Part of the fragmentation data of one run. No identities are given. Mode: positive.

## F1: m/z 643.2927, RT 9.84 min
#m/e  INTENSITY
311.295  296
517.403  319
519.414  469
640.417  626
640.912  553
641.408  580
643.292  9999

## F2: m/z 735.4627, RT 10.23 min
#m/e  INTENSITY
107.087  587
121.102  691
147.120  478
149.135  439
183.040  468
219.174  1855
261.221  448
263.242  431
275.202  2179
276.206  466
335.261  601
551.505  2329
552.504  679
597.490  9999
598.496  2807
609.453  4892
610.457  2084
611.461  644

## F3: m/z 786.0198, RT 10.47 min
#m/e  INTENSITY
87.045  398
184.074  707
337.107  258
417.250  244
475.289  400
533.341  388
551.509  236
591.378  320
599.506  232
601.525  270
603.538  230
649.424  314
664.621  428
762.506  564
763.016  428
765.488  218
783.475  390
786.019  9999

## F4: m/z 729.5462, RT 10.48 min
#m/e  INTENSITY
149.000  1279
183.041  1798
184.075  3003
337.274  1206
341.316  1138
467.374  1576
507.408  1246
600.511  2651
601.455  1206
601.526  5615
602.528  1809
603.537  9999
604.541  5078
605.548  1905
622.034  1274
726.513  3254
727.467  2121
727.979  1848

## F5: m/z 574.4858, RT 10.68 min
#m/e  INTENSITY
95.086  165
109.102  224
123.118  149
239.240  224
282.285  338
300.287  283
554.511  282
571.415  160
572.034  294
574.484  9999

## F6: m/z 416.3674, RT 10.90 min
#m/e  INTENSITY
107.050  103
122.073  191
123.081  234
135.080  127
149.096  104
150.069  1960
151.076  9999
152.081  1367
153.082  111
164.084  270
165.090  109
177.092  611
191.107  1865
192.111  266
205.123  179
416.368  2137

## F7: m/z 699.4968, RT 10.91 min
#m/e  INTENSITY
95.087  1086
109.101  1224
148.997  5380
183.042  1590
239.238  1188
313.274  1300
335.264  1111
443.257  944
551.505  2320
552.512  1234
573.492  8749
574.496  2661
575.509  9999
576.510  2402
577.521  5693
578.530  1137
635.471  1030
699.500  5258

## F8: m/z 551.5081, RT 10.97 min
#m/e  INTENSITY
239.241  2285
262.256  1474
264.268  1371
282.283  1799
549.320  1120
551.508  9999

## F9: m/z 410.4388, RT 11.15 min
#m/e  INTENSITY
135.118  401
158.157  427
186.186  525
408.425  332
410.441  9999

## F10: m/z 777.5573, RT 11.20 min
#m/e  INTENSITY
86.097  168
125.002  155
148.999  480
184.075  9999
185.079  483
337.280  290
338.272  130
339.294  327
497.314  506
521.313  951
522.319  323
601.509  125
651.458  194
651.529  201
652.532  162
653.493  154
655.496  152
777.556  8188

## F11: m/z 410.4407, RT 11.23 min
#m/e  INTENSITY
95.087  136
114.098  131
340.360  2041
341.365  514
410.439  9999

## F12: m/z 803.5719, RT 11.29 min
#m/e  INTENSITY
146.983  65
261.223  61
335.256  101
336.264  55
341.305  93
342.310  61
519.298  1067
520.302  315
521.300  61
525.344  439
526.346  194
619.481  80
637.493  57
743.467  77
799.492  64
800.489  104
801.513  67
803.571  9999

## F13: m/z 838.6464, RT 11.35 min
#m/e  INTENSITY
148.998  73
262.252  84
439.291  99
498.307  108
636.594  97
835.618  86
838.646  9999

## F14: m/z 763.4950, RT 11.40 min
#m/e  INTENSITY
148.998  3930
167.010  844
467.257  750
485.271  750
575.511  1341
577.521  942
597.495  1019
619.473  2600
620.479  958
635.469  9999
636.475  4965
637.488  5161
638.487  1911
639.498  840
745.488  3093
746.489  1488
761.477  6948
763.495  3257

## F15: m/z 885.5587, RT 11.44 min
#m/e  INTENSITY
533.190  344
533.262  3501
534.258  1317
535.268  507
592.276  2890
593.180  348
593.282  8993
594.286  4057
595.291  1063
867.552  5502
868.555  4379
869.557  1223
885.562  9999

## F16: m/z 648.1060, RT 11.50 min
#m/e  INTENSITY
117.092  288
337.108  3519
338.112  547
380.247  332
409.267  229
409.783  346
475.289  296
563.389  274
568.371  263
621.422  397
632.092  223
632.433  265
648.111  9999

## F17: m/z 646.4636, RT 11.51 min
#m/e  INTENSITY
87.045  1638
337.107  9999
380.246  1328
389.257  1948
438.290  1880
533.338  1534
632.083  2861
632.432  2207

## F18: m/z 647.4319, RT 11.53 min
#m/e  INTENSITY
174.072  456
337.108  5644
338.112  490
409.271  421
447.297  887
467.309  583
475.288  529
510.330  421
647.430  9999

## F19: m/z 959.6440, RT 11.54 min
#m/e  INTENSITY
87.045  221
200.126  416
417.251  410
649.426  488
707.467  279
765.506  334
823.544  230
957.671  567
959.649  9999

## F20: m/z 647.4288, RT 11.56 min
#m/e  INTENSITY
115.966  765
337.110  7216
423.272  727
447.296  1129
632.429  1282
632.741  756
647.430  9999

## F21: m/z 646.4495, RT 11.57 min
#m/e  INTENSITY
337.107  9999
337.281  2763
447.297  2610
452.299  2422

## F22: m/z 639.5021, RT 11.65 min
#m/e  INTENSITY
337.283  1014
639.502  9999

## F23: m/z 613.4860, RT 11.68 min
#m/e  INTENSITY
313.280  795
335.267  624
611.373  383
613.489  9999

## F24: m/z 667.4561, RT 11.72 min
#m/e  INTENSITY
467.312  425
487.330  337
533.338  366
651.443  522
667.448  9999

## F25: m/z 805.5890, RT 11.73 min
#m/e  INTENSITY
146.984  264
337.272  252
341.305  123
342.310  116
521.312  1127
522.311  281
523.314  112
525.350  473
526.351  115
597.491  160
619.476  206
639.500  215
743.469  182
744.466  125
802.547  355
803.487  135
803.583  201
805.588  9999

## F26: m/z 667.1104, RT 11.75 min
#m/e  INTENSITY
87.043  271
394.245  425
409.775  271
417.258  325
475.291  342
563.384  446
568.378  446
632.441  275
649.418  353
651.446  685
651.776  514
652.108  346
667.112  9999

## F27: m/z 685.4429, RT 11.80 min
#m/e  INTENSITY
682.419  73
683.443  125
685.443  9999

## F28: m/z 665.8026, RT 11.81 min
#m/e  INTENSITY
383.147  642
389.257  461
409.274  539
438.290  435
439.209  2925
440.205  430
495.271  9999
496.273  2678
496.337  694
497.289  492
551.335  7455
552.334  4299
553.342  688
554.370  549
607.396  4946
608.400  2309
663.349  709
663.459  1926

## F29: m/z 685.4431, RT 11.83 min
#m/e  INTENSITY
685.443  9999

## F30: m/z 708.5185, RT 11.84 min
#m/e  INTENSITY
439.212  1318
440.218  403
495.270  6674
496.276  2102
497.273  505
551.334  8485
552.338  3977
553.344  549
607.397  9999
608.399  4177
609.404  820
663.462  7455
664.387  388
664.467  3569
665.471  1479
687.477  736
688.486  718
691.412  410

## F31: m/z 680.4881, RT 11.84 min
#m/e  INTENSITY
439.209  1865
495.272  7939
496.275  2412
497.276  439
551.335  9999
551.514  293
552.337  3540
552.509  269
553.343  451
607.312  279
607.397  9140
608.402  4592
609.402  595
663.462  6664
664.465  3320
665.462  647
677.427  819
678.418  305

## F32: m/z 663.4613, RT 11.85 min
#m/e  INTENSITY
147.120  100
307.111  189
383.144  722
384.150  187
439.208  3398
440.210  718
441.214  216
467.313  105
495.270  9999
496.275  3103
497.275  777
551.334  7255
552.338  2724
553.338  386
607.398  3706
608.400  1924
609.406  339
663.459  1699

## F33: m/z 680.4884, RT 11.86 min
#m/e  INTENSITY
365.142  640
383.148  356
439.209  1446
495.271  8510
496.276  2529
497.279  456
551.335  9999
551.508  356
552.337  3652
553.343  732
607.398  9008
608.401  4865
609.406  851
610.409  433
663.461  6723
664.463  3757
665.468  827
677.416  1357

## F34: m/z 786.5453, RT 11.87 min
#m/e  INTENSITY
122.072  261
123.095  1124
124.088  9999
125.083  4663
126.074  272
127.088  737
129.105  331
495.278  364
551.334  1503
552.341  687
607.396  1838
608.400  625
657.476  583
658.481  356
663.463  1505
664.470  625
783.461  642
784.468  611

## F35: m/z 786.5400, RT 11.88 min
#m/e  INTENSITY
123.093  992
124.088  9999
125.083  3645
126.096  530
127.086  690
184.076  875
495.269  1182
496.272  522
551.338  1384
552.329  500
607.397  638
608.403  685
657.474  1173
658.467  556
663.466  548
664.464  535
783.467  1246
784.482  1134

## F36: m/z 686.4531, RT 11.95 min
#m/e  INTENSITY
115.966  394
365.226  291
423.268  430
452.288  355
467.302  288
481.805  298
533.336  465
563.387  337
671.114  270
671.458  288
686.458  9999

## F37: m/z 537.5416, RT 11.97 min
#m/e  INTENSITY
254.247  150
281.298  1618
282.282  9999
283.286  1827
284.288  226
299.307  2697
300.313  572
310.310  186
381.807  115
534.607  122
535.328  558
537.539  501

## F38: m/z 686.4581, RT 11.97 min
#m/e  INTENSITY
155.016  272
417.251  322
452.790  394
475.292  427
533.333  420
597.411  269
649.426  295
670.792  545
671.122  476
671.457  384
672.119  263
683.437  253
686.458  9999

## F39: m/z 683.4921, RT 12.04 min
#m/e  INTENSITY
342.222  467
366.144  449
510.322  455
539.353  781
615.503  9999
616.510  4340
617.509  881
671.125  804
671.455  449
681.410  597

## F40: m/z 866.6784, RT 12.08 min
#m/e  INTENSITY
664.623  77
863.514  173
864.490  91
866.680  9999

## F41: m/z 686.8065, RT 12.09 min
#m/e  INTENSITY
447.303  622
467.312  504
686.804  9999

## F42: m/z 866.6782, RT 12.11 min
#m/e  INTENSITY
863.493  110
866.678  9999

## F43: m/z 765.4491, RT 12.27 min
#m/e  INTENSITY
101.070  244
148.998  464
170.981  364
323.197  1066
324.207  265
465.243  755
466.238  156
467.255  133
487.222  1277
488.229  155
595.476  266
596.474  167
637.482  572
638.485  280
639.492  151
762.486  162
763.489  594
765.450  9999

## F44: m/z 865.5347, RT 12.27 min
#m/e  INTENSITY
533.261  2510
534.263  846
535.262  160
592.274  2946
593.175  344
593.280  8529
594.282  2378
595.285  585
861.494  321
862.489  618
863.465  323
863.502  344
863.555  189
865.533  9999

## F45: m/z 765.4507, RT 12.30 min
#m/e  INTENSITY
149.000  432
170.980  366
183.040  186
323.196  1343
324.200  459
335.256  195
465.242  1100
466.246  289
487.222  1340
488.229  455
595.475  558
596.479  267
637.448  248
637.487  759
638.486  350
639.508  194
763.496  622
765.450  9999

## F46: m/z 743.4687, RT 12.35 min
#m/e  INTENSITY
95.087  237
121.103  405
135.117  284
148.998  9999
167.010  1010
261.223  260
465.242  1622
466.242  427
483.250  382
595.476  2859
596.482  1396
597.483  351
617.459  7646
618.461  3598
619.466  710
635.467  457
676.592  297
743.468  7978

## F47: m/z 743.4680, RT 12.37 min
#m/e  INTENSITY
121.102  381
135.120  215
148.998  9999
149.134  222
150.002  222
167.009  926
261.223  410
465.240  1787
466.244  364
483.253  317
595.477  2863
596.480  1363
597.484  405
617.459  8114
618.461  3213
619.465  677
635.470  477
743.467  8505

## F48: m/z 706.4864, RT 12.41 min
#m/e  INTENSITY
365.136  938
554.378  477
577.517  408
706.487  9999

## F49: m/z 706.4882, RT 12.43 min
#m/e  INTENSITY
705.470  1049
705.804  1719
706.153  9999
706.490  8598
706.822  6137

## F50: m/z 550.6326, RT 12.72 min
#m/e  INTENSITY
123.117  605
151.113  1106
171.113  348
217.159  709
550.632  9999

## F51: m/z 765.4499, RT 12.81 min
#m/e  INTENSITY
149.000  173
170.980  558
171.985  97
323.195  1344
324.199  385
335.254  107
431.197  144
459.189  95
465.238  1291
466.242  263
487.222  1187
488.223  442
595.478  398
637.485  131
763.486  118
765.448  9999

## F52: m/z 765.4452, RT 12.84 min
#m/e  INTENSITY
149.001  138
170.979  327
323.196  1422
324.203  399
335.260  102
431.207  104
465.239  1051
466.240  205
487.221  1498
488.229  380
595.481  298
596.478  165
638.476  119
763.495  185
765.448  9999

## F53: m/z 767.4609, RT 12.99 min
#m/e  INTENSITY
148.998  307
170.978  526
323.195  1465
324.197  445
465.236  1091
467.255  632
487.215  1343
488.226  681
489.229  726
596.473  497
597.484  1620
598.495  510
621.478  310
638.475  332
764.502  687
765.305  313
765.444  5854
767.459  9999

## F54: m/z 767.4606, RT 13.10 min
#m/e  INTENSITY
148.998  274
170.978  476
183.041  211
323.196  848
324.200  281
325.210  561
465.239  489
467.249  337
487.217  682
488.223  255
489.235  612
595.476  206
597.487  1296
598.492  635
639.497  263
643.530  241
765.446  1097
767.461  9999

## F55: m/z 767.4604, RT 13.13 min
#m/e  INTENSITY
148.996  87
170.979  450
323.197  776
324.201  143
325.211  525
326.214  106
465.239  521
466.242  159
467.255  407
468.255  144
487.220  798
488.224  208
489.237  668
490.242  225
595.477  85
597.489  125
765.443  1148
767.460  9999

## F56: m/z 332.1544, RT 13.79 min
#m/e  INTENSITY
105.033  1595
149.060  9999
150.064  1546
266.909  429

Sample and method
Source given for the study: food metagenome
MS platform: maXis
Material: Beans_dry_cooked_NS_as_to_type_and_as_to_fat_added_in_cooking
Setting: solid material, frozen
Method: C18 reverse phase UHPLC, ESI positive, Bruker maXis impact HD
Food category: food_source_plant
Extract: ethanol-water (19:1)
Study: GFOP - Food - Beverage - Data set 1
Repository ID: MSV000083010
